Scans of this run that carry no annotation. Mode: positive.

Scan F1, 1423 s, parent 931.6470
> 10 %: m/z 286.953 466.312 655.511 671.576 713.543 913.576
≤ 10 %: m/z 283.059 448.351 802.000 875.300

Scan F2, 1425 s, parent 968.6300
> 10 %: m/z 783.520 821.565 838.535 839.493 877.562 894.528 895.580 933.662
≤ 10 %: m/z 545.338 709.441 765.456 820.554 876.565 932.810 950.627 951.596

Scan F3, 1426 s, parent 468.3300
> 10 %: m/z 294.315 295.318 296.321 312.325 313.329 314.332 394.297 450.323
≤ 10 %: m/z 316.231 430.334

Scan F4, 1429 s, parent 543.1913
> 10 %: m/z 487.293 525.556 526.192
≤ 10 %: m/z 169.107 283.186 339.924 482.310 486.399 507.280 508.425 524.487

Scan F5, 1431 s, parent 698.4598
> 10 %: m/z 518.482 607.352 625.333 680.553 681.452
≤ 10 %: m/z 311.271 536.496 569.295 600.499 663.492

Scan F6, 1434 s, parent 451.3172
> 10 %: m/z 351.204 369.229 381.231 394.312 395.278 415.341 421.339 433.341
≤ 10 %: m/z 233.208 296.292 338.209 339.269 352.259 413.328 414.453 416.299 423.410 434.361

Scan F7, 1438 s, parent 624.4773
> 10 %: m/z 281.111 337.178
≤ 10 %: m/z 141.006 237.081 293.140 313.245 314.250 332.304 339.265 414.246 606.461

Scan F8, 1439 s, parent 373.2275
> 10 %: m/z 283.226 284.219 317.149 355.226
≤ 10 %: m/z 207.091 270.232 303.243 311.308 316.231 327.223 337.226 345.180 354.286 356.230 357.039

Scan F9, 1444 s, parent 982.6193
> 10 %: m/z 835.465 853.469 891.521 909.535
≤ 10 %: m/z 631.433 671.460 723.376 741.417 763.497 779.430 797.536 922.789 947.575 964.658 965.718

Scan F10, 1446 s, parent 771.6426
> 10 %: m/z 184.073 185.076 195.002
≤ 10 %: m/z 120.965 129.054 459.249

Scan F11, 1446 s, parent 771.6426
> 10 %: m/z 184.007 364.321 407.128 408.231 433.311 459.227 460.363 461.332 599.600 630.426 673.538 735.554 736.600 753.534 754.527
≤ 10 %: m/z 577.574 586.593 631.516

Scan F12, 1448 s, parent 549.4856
> 10 %: m/z 219.144 237.147 239.168 265.181 475.416 540.969 549.480
≤ 10 %: m/z 121.024 123.027 135.045 137.038 149.116 211.207 221.161 293.188 460.896 531.423 532.394

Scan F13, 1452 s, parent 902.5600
> 10 %: m/z 642.634 846.515 858.614 866.621 884.612 885.719
≤ 10 %: m/z 297.215 357.307 457.340 471.392 571.407 672.995 685.543 717.734 721.803 768.747 842.779 859.670

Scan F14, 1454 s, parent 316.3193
> 10 %: m/z 270.164 297.264 298.275
≤ 10 %: m/z 106.037 260.099 296.335

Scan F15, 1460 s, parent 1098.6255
> 10 %: m/z 289.135 549.349 793.401 833.502 857.492
≤ 10 %: m/z 265.144 573.373 609.332 741.447 777.516 909.478 965.643 983.533 1081.759

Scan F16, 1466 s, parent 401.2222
> 10 %: m/z 345.130 383.312

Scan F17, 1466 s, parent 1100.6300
> 10 %: m/z 549.335 550.319 551.310 833.494 834.499 835.492 858.472 859.490 985.604 1083.731
≤ 10 %: m/z 289.119 290.127 574.380 794.462 795.477 911.464 967.651 1082.836

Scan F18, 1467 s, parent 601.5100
> 10 %: m/z 313.261 314.255 315.257
≤ 10 %: m/z 203.135 204.146 269.181 270.203 271.194

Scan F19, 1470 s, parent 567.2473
> 10 %: m/z 211.121 321.976 550.161

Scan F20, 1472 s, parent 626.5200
> 10 %: m/z 339.277 340.264
≤ 10 %: m/z 171.065 199.120 201.110 203.126 239.154 269.196 270.191 313.240 338.226 369.265 626.521

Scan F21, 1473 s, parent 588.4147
> 10 %: m/z 132.076 570.430 571.369
≤ 10 %: m/z 392.307 425.323 532.314 553.349

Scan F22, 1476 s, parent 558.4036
> 10 %: m/z 102.127 270.277
≤ 10 %: m/z 271.281 272.284 288.288 298.311

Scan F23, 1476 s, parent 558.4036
> 10 %: m/z 271.180 272.273 288.344 298.242 299.275 417.306 469.246 485.420 502.305 512.389 516.404 520.474 522.357 540.388 541.383 549.283 550.034
≤ 10 %: m/z 243.203

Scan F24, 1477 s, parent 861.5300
> 10 %: m/z 599.511 600.571 601.532 843.583
≤ 10 %: m/z 184.006 313.279 509.376 537.133 676.666 825.665 832.530 844.659

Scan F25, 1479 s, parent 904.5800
> 10 %: m/z 287.018 844.765 886.654 887.688
≤ 10 %: m/z 287.940 341.401 385.387 603.590 606.528 646.543 666.730 686.578 766.984 799.666 843.624 848.559 868.596 875.589

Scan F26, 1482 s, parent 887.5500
> 10 %: m/z 184.072 283.016 369.276 370.282 627.518
≤ 10 %: m/z 182.175 201.181 272.719 277.231 313.271 314.279 339.822 340.300 534.508 647.526 674.873 700.669

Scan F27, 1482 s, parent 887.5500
> 10 %: m/z 625.549 626.539 627.521 869.583
≤ 10 %: m/z 370.250 628.128

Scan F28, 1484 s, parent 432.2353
> 10 %: m/z 299.364 311.267 320.872 344.007 375.222 376.238 386.411 413.458 414.334 415.229
≤ 10 %: m/z 171.137 271.336 298.373 312.338 322.914 361.310 362.125 396.313

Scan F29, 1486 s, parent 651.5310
> 10 %: m/z 157.006 159.054 171.039 183.973 185.029 199.068 201.043 213.086 265.164 313.267 321.228 339.225 341.230 369.238 595.340 633.506 634.421 651.527

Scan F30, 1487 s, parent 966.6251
> 10 %: m/z 259.183 527.306 545.380 639.457 725.317 747.450 763.404 781.434 785.464 803.429 819.456 837.600 841.551 859.549 875.548 897.678 931.598 948.672

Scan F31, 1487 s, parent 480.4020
> 10 %: m/z 462.301 463.390 480.398
≤ 10 %: m/z 226.206 259.112 260.111 270.244 288.234 298.155 326.314 339.220 424.241

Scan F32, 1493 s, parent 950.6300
> 10 %: m/z 690.447 821.440 890.708 915.757 932.710 933.760
≤ 10 %: m/z 363.226 419.317 475.333 476.337 681.333 765.463 803.518 820.827 877.563 894.538 897.723 906.646

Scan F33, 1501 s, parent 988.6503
> 10 %: m/z 313.209 401.207 513.343 713.458
≤ 10 %: m/z 255.134 601.344 641.407 841.528 971.640

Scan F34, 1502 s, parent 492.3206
> 10 %: m/z 270.266 435.270 436.246 474.367 475.321
≤ 10 %: m/z 210.140 227.234 249.188 324.205 338.324 379.149 380.160 418.239 434.380 473.424 483.496

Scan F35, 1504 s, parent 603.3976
> 10 %: m/z 313.210 465.793
≤ 10 %: m/z 265.219 319.256 457.265

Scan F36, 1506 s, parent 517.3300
> 10 %: m/z 348.142 349.145 403.202 404.205 405.208 460.267 461.271
≤ 10 %: m/z 347.139 517.336

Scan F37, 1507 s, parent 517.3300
> 10 %: m/z 459.378 460.297 461.232
≤ 10 %: m/z 404.211

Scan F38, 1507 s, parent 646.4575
> 10 %: m/z 132.045 183.992 437.312 503.365 590.474 610.154 611.278 627.606 628.473 629.418 637.500
≤ 10 %: m/z 405.222 420.260 476.353 505.428 548.536 573.373 586.498

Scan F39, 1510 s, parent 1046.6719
> 10 %: m/z 286.332 339.355 603.761 657.210 689.452 744.744 807.491 817.754 837.936 887.611 915.267 917.645 986.862 997.220 1000.752 1002.793 1028.539 1029.634

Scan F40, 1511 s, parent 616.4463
> 10 %: m/z 283.328 328.252 329.377 341.358 443.263 453.410 515.405 556.428 560.387 580.434 581.437 598.275 599.324 607.614
≤ 10 %: m/z 327.298 529.378 563.632 570.209

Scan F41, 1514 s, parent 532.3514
> 10 %: m/z 474.375 475.317 476.304 514.429 515.371
≤ 10 %: m/z 291.207 391.266 419.263 420.282 473.310 477.282 486.412 497.419 513.405

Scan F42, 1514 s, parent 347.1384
> 10 %: m/z 197.035 291.077 347.139
≤ 10 %: m/z 215.046

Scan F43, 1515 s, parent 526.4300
> 10 %: m/z 270.291 271.294 507.493 508.459

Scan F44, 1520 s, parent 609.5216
> 10 %: m/z 155.082 169.135 225.146 263.188 265.176 281.202 293.172 321.154 322.140 339.999 340.997 355.019 367.219 369.254 553.309 573.389 591.520 592.372

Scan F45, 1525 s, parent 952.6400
> 10 %: m/z 710.414 711.379 749.523 766.470 767.442 805.516 822.392 823.499 861.578 879.559 917.618
≤ 10 %: m/z 709.415 748.431 765.490 768.143 804.597 899.632 934.679

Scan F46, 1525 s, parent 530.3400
> 10 %: m/z 122.070 211.051 270.278 271.282 300.909 362.156 417.217 418.221 456.273 473.282 474.283
≤ 10 %: m/z 123.074 258.897 267.113 268.115 318.919 361.157 400.211

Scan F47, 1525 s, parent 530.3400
> 10 %: m/z 389.239 473.275 474.285 512.445 513.317
≤ 10 %: m/z 270.307 271.238 417.190 456.263 475.295 511.398

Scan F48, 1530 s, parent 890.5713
> 10 %: m/z 505.187 506.232 548.630 609.595 630.552 631.573 705.473 799.480 834.599 854.715 872.602 873.632
≤ 10 %: m/z 282.925 649.511 761.451 855.579 861.612 871.904

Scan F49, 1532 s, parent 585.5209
> 10 %: m/z 203.139 269.196 271.210 281.207 287.213 297.140 298.161 299.267 353.286 529.332 567.430
≤ 10 %: m/z 157.047 169.080 171.068 185.078 213.073 225.175 241.111

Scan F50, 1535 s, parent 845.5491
> 10 %: m/z 184.073 185.076 269.226 283.018 287.235
≤ 10 %: m/z 98.984 139.098 160.182 203.180 256.808 261.034 368.240 443.250 560.402 585.527 667.319 791.795 832.958

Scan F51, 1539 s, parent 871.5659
> 10 %: m/z 184.073 283.018 419.250 589.512 611.547
≤ 10 %: m/z 233.153 277.114 322.013 326.005 343.264 369.287 377.738 444.042 512.311 545.687 685.132 818.846

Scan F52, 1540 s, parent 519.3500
> 10 %: m/z 331.144 332.148 333.150 387.206 388.210 389.213 406.220 444.272 445.276
≤ 10 %: m/z 275.082 276.085 407.224 419.230 462.284 463.288

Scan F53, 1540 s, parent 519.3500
> 10 %: m/z 444.358 461.475 462.338 463.282
≤ 10 %: m/z 406.298 500.383

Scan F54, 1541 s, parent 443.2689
> 10 %: m/z 331.144 387.206 443.268
≤ 10 %: m/z 275.082 298.309

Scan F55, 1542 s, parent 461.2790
> 10 %: m/z 387.197 405.201 443.259

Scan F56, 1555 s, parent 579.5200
> 10 %: m/z 239.183 240.202 265.223 266.226 267.238 322.271 579.524
≤ 10 %: m/z 135.053 151.127 241.197 247.207 248.210 321.273 323.293 504.499 505.525 523.496 561.443

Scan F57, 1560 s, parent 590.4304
> 10 %: m/z 303.144 314.276 420.200 475.372 476.308 534.189 572.428 573.416
≤ 10 %: m/z 265.179 270.340 313.300 327.315 419.425 449.433 516.554 530.340 544.462 555.348

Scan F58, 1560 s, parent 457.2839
> 10 %: m/z 271.111 272.092 327.194 328.129 384.177 401.190 439.342
≤ 10 %: m/z 253.137 270.278 310.197 345.177 383.327 440.348

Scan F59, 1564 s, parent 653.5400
> 10 %: m/z 145.036 157.041 159.049 169.063 171.060 173.086 183.057 185.073 199.106 201.120 213.105 267.223 268.237 341.297 342.282 343.278 367.256 368.249

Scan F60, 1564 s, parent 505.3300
> 10 %: m/z 348.178 349.182 392.203 393.208 449.270 469.259
≤ 10 %: m/z 163.071 291.111 292.118 293.118 347.176 387.237 399.183 405.246 433.282 443.297 505.337

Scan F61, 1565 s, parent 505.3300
> 10 %: m/z 448.312 449.292 469.287
≤ 10 %: m/z 392.225 393.210 447.318

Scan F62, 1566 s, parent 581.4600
> 10 %: m/z 270.278 271.281 581.459
≤ 10 %: m/z 237.111 281.137 337.200 338.203 371.045 563.447

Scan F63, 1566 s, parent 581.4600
> 10 %: m/z 270.255 271.251 562.485 563.477
≤ 10 %: m/z 337.178 338.180 371.012 525.316

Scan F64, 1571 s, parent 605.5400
> 10 %: m/z 247.193 248.199 265.216 266.207 267.224 321.246 322.253 530.518 531.518 605.534
≤ 10 %: m/z 135.037 149.066 151.072 249.199 323.248 548.556 549.451 587.464

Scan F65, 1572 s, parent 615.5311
> 10 %: m/z 163.079 253.183 271.192 285.220 289.199 313.203 327.240 328.251 345.244 359.266 459.271 541.447 559.363 569.388 597.387 598.429 606.829 615.540

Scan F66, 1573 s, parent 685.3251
> 10 %: m/z 550.432 551.398 667.498 668.369
≤ 10 %: m/z 430.146 459.321 612.427 622.306 629.432 655.421 669.062

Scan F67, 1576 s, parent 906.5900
> 10 %: m/z 385.260 417.463 491.809 622.526 646.550 710.738 777.334 799.900 815.579 888.652 889.631
≤ 10 %: m/z 578.525 826.586 832.698 845.834 846.654 850.222 874.574

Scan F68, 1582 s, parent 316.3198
> 10 %: m/z 106.039 260.119 270.249 297.250 298.258
≤ 10 %: m/z 204.208 255.218 256.156 259.119 299.202

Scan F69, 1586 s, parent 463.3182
> 10 %: m/z 289.140 290.299 337.222 390.231 407.249 425.356 427.372 435.338 445.378 446.277 448.320
≤ 10 %: m/z 123.143 334.245 351.153 387.095 389.270 403.228 417.423

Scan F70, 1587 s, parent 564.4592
> 10 %: m/z 270.239 321.188 546.475
≤ 10 %: m/z 547.380

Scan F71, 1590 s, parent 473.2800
> 10 %: m/z 305.092 361.155 417.217 427.316
≤ 10 %: m/z 185.153 211.051 327.228 373.269 435.280 473.280

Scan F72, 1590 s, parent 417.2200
> 10 %: m/z 119.085 211.051 297.278 305.092 361.155 417.215
≤ 10 %: m/z 120.088 298.281

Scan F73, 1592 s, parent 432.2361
> 10 %: m/z 299.269 375.219 376.225 415.207
≤ 10 %: m/z 289.242 298.271 312.273 413.340 414.283

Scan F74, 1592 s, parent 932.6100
> 10 %: m/z 286.940 287.993 627.505 672.557 691.206 729.504 747.463 785.541 803.586 859.627 876.580 896.686 897.754 903.639 914.632 915.687 924.222
≤ 10 %: m/z 802.799

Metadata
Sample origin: Homo sapiens
Acquired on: LTQ Orbitrap Velos
Preparation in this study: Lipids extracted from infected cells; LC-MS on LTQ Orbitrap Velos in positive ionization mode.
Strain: 2B4
Time: 24 h post-infection
Material: cells
Method: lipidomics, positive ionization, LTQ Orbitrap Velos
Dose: MOI 5
Treatment: mock infection
Study: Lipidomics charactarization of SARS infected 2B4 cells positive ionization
